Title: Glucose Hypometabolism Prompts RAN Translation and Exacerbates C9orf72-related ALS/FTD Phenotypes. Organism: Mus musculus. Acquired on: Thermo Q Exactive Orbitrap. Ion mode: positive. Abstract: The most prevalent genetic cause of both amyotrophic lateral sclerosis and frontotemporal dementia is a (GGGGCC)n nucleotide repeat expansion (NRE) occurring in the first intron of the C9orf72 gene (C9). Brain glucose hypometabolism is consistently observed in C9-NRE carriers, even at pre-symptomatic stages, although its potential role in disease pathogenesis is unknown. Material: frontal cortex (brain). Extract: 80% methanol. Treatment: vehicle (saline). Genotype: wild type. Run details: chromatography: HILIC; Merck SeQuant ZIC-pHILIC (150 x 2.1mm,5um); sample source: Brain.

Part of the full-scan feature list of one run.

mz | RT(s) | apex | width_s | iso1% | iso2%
215.039 | 500 | 4.0e4 | 8 | - | -
405.198 | 500 | 2.9e4 | 8 | - | -
115.050 | 500 | 2.6e4 | 14 | - | -
238.030 | 500 | 2.5e4 | 6 | - | -
104.100 | 502 | 1.8e5 | 13 | - | -
179.048 | 502 | 1.5e5 | 18 | - | -
222.004 | 502 | 1.2e5 | 77 | - | -
346.109 | 502 | 9.6e4 | 12 | - | -
167.048 | 502 | 7.0e4 | 18 | - | -
250.050 | 502 | 6.6e4 | 17 | - | -
206.991 | 502 | 6.0e4 | 77 | - | -
191.146 | 502 | 5.5e4 | 12 | - | -
515.213 | 502 | 5.2e4 | 11 | - | -
262.980 | 502 | 4.1e4 | 7 | - | -
631.119 | 502 | 3.8e4 | 8 | - | -
254.652 | 502 | 3.5e4 | 7 | - | -
104.123 | 502 | 2.8e4 | 5 | - | -
235.079 | 502 | 2.8e4 | 13 | - | -
141.065 | 503 | 2.5e5 | 11 | - | -
310.175 | 503 | 1.9e5 | 31 | - | -
215.063 | 503 | 8.1e4 | 12 | - | -
104.992 | 503 | 8.0e4 | 30 | - | -
216.048 | 503 | 6.2e4 | 6 | - | -
325.037 | 503 | 5.1e4 | 8 | - | -
124.112 | 503 | 4.5e4 | 10 | - | -
197.980 | 503 | 3.8e4 | 7 | - | -
269.043 | 503 | 3.5e4 | 8 | - | -
189.123 | 504 | 4.2e5 | 10 | 10 | -
175.107 | 504 | 4.0e5 | 11 | - | -
175.022 | 504 | 1.6e5 | 11 | - | -
197.004 | 504 | 1.5e5 | 13 | - | -
227.113 | 504 | 1.3e5 | 6 | - | -
387.123 | 504 | 1.3e5 | 10 | - | -
369.212 | 504 | 1.1e5 | 13 | - | -
112.075 | 504 | 5.8e4 | 7 | - | -
127.061 | 504 | 5.5e4 | 6 | - | -
146.081 | 505 | 5.1e5 | 11 | - | -
102.091 | 505 | 1.2e5 | 13 | - | -
174.013 | 505 | 1.1e5 | 16 | - | -
156.076 | 505 | 1.0e5 | 13 | - | -
110.059 | 505 | 5.3e4 | 12 | - | -
247.078 | 505 | 5.2e4 | 10 | - | -
132.065 | 505 | 4.6e4 | 4 | - | -
146.110 | 506 | 1.8e5 | 6 | - | -
401.159 | 506 | 2.6e4 | 11 | - | -
161.130 | 508 | 1.3e5 | 6 | - | -
391.282 | 508 | 1.1e5 | 48 | - | -
219.133 | 508 | 7.7e4 | 5 | - | -
357.212 | 508 | 3.9e4 | 12 | - | -
274.186 | 508 | 3.7e4 | 10 | - | -
184.094 | 509 | 1.8e5 | 8 | - | -
103.039 | 509 | 9.8e4 | 5 | - | -
610.180 | 509 | 4.1e4 | 25 | - | -
169.097 | 509 | 4.1e4 | 14 | - | -
212.127 | 510 | 4.1e5 | 6 | - | -
227.042 | 510 | 4.7e4 | 12 | - | -
147.117 | 511 | 2.2e5 | 13 | - | -
322.909 | 511 | 5.9e4 | 22 | - | -
243.182 | 514 | 4.7e5 | 6 | - | -
245.179 | 514 | 1.5e5 | 5 | - | -
249.216 | 514 | 1.2e5 | 5 | - | -
221.185 | 515 | 9.6e4 | 5 | - | -
233.050 | 515 | 8.1e4 | 7 | - | -
126.091 | 515 | 5.7e4 | 17 | - | -
128.953 | 516 | 2.0e5 | 55 | - | -
124.075 | 517 | 2.1e5 | 11 | - | -
670.856 | 517 | 7.3e4 | 17 | - | -
206.991 | 517 | 6.4e4 | 30 | - | -
112.050 | 517 | 5.7e4 | 50 | - | -
96.044 | 517 | 4.8e4 | 6 | - | -
162.100 | 517 | 4.7e4 | 5 | - | -
213.141 | 519 | 1.8e5 | 438 | - | -
200.022 | 519 | 1.4e5 | 30 | - | -
421.199 | 519 | 8.2e4 | 13 | - | -
223.057 | 519 | 7.0e4 | 40 | - | -
180.044 | 519 | 4.6e4 | 20 | - | -
302.030 | 519 | 4.0e4 | 6 | - | -
162.105 | 520 | 3.1e5 | 10 | - | -
241.049 | 520 | 2.9e5 | 135 | - | -
144.065 | 520 | 2.8e5 | 5 | - | -
443.181 | 520 | 1.9e5 | 7 | - | -
144.101 | 520 | 1.6e5 | 11 | - | -
118.065 | 520 | 1.4e5 | 12 | - | -
181.162 | 520 | 1.0e5 | 56 | - | -
122.071 | 520 | 8.2e4 | 22 | - | -
162.123 | 520 | 4.2e4 | 6 | - | -
429.099 | 520 | 3.9e4 | 6 | - | -
343.056 | 520 | 3.9e4 | 11 | - | -
226.044 | 521 | 4.1e5 | 14 | 9 | -
217.154 | 521 | 2.1e5 | 11 | - | -
104.115 | 521 | 1.8e5 | 21 | - | -
119.049 | 521 | 1.7e5 | 14 | - | -
670.354 | 521 | 8.5e4 | 18 | - | -
311.021 | 521 | 6.2e4 | 9 | - | -
162.101 | 521 | 5.0e4 | 9 | - | -
267.070 | 521 | 4.9e4 | 5 | - | -
423.082 | 521 | 3.6e4 | 6 | - | -
346.030 | 521 | 3.5e4 | 7 | - | -
305.097 | 521 | 3.3e4 | 6 | - | -
166.054 | 521 | 2.8e4 | 12 | - | -
